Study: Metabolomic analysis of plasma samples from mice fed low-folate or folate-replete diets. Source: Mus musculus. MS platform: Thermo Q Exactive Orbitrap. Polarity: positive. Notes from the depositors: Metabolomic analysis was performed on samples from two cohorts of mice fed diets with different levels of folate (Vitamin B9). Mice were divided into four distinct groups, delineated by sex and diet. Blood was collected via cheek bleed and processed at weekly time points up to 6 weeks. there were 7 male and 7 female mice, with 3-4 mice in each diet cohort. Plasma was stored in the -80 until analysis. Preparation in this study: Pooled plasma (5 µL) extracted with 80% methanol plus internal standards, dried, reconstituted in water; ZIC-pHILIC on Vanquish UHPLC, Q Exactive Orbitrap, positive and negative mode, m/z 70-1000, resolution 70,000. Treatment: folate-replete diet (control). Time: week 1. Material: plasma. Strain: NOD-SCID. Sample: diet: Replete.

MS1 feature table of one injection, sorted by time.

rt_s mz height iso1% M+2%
664 310.113 1.4e5 - -
664 199.180 1.0e5 - -
666 685.141 3.0e5 - -
666 329.005 1.8e5 - -
666 715.711 1.3e5 - -
666 136.022 1.2e5 - -
667 218.150 4.0e5 - -
667 716.376 3.4e5 - -
667 853.745 1.8e5 - -
668 714.421 3.2e5 - -
668 683.271 2.9e5 - -
668 732.552 1.9e5 - -
668 290.269 1.7e5 - -
668 212.015 1.4e5 - -
668 207.124 1.1e5 - -
669 822.855 3.4e5 - -
669 750.440 3.1e5 - -
669 803.466 3.0e5 - -
669 810.348 2.4e5 - -
669 714.278 1.9e5 - -
669 785.651 1.8e5 - -
669 193.134 1.8e5 - -
669 854.217 1.2e5 - -
670 383.217 3.4e5 - -
670 353.134 1.9e5 - -
670 109.101 1.7e5 - -
670 262.907 1.4e5 - -
670 101.060 1.4e5 - -
670 100.076 1.4e5 - -
670 173.154 1.2e5 - -
672 84.284 3.6e5 - -
672 347.179 3.2e5 - -
672 681.996 2.7e5 - -
672 787.810 2.1e5 - -
672 233.161 2.0e5 - -
672 756.550 1.7e5 - -
672 304.161 1.3e5 - -
672 86.060 1.1e5 - -
672 320.181 1.0e5 - -
672 74.060 1.0e5 - -
673 142.948 3.8e5 - -
673 781.961 2.7e5 - -
673 708.374 2.0e5 - -
673 789.307 1.5e5 - -
674 309.165 9.9e5 15 -
674 295.149 5.0e5 - -
674 291.155 3.2e5 - -
674 781.860 2.5e5 - -
674 853.964 1.6e5 - -
674 300.983 1.3e5 - -
675 759.192 2.6e5 - -
675 853.369 2.4e5 - -
675 759.080 2.1e5 - -
675 781.555 2.0e5 - -
675 815.631 1.2e5 - -
675 142.086 1.1e5 - -
675 141.051 1.1e5 - -
676 172.133 6.6e5 - -
676 781.811 3.4e5 - -
676 675.991 1.7e5 - -
676 157.080 1.6e5 - -
677 234.145 3.6e5 - -
677 710.785 3.1e5 - -
677 803.347 2.6e5 - -
677 763.594 1.9e5 - -
677 118.079 1.7e5 - -
677 313.175 1.7e5 - -
677 179.991 1.3e5 - -
677 441.110 1.1e5 - -
679 205.118 6.3e5 - -
679 910.128 2.1e5 - -
679 705.580 1.8e5 - -
680 291.129 8.2e5 - -
680 203.007 3.5e5 - -
680 803.525 3.0e5 - -
680 853.306 3.0e5 - -
680 714.374 2.5e5 - -
680 714.186 1.5e5 - -
680 111.055 1.1e5 - -
680 90.055 1.0e5 - -
681 708.324 2.1e5 - -
682 781.762 3.5e5 - -
682 853.618 2.6e5 - -
682 716.376 2.4e5 - -
682 150.027 1.6e5 - -
683 853.430 3.7e5 - -
683 716.329 3.1e5 - -
683 803.230 2.0e5 - -
683 300.891 1.6e5 - -
683 280.935 1.3e5 - -
685 405.161 3.1e5 - -
685 291.118 2.9e5 - -
685 853.836 1.9e5 98 -
685 803.585 1.9e5 - -
685 212.013 1.7e5 - -
685 191.128 1.6e5 - -
685 84.620 1.1e5 - -
686 744.584 6.0e5 - -
686 837.614 2.2e5 - -
686 759.415 2.1e5 - -
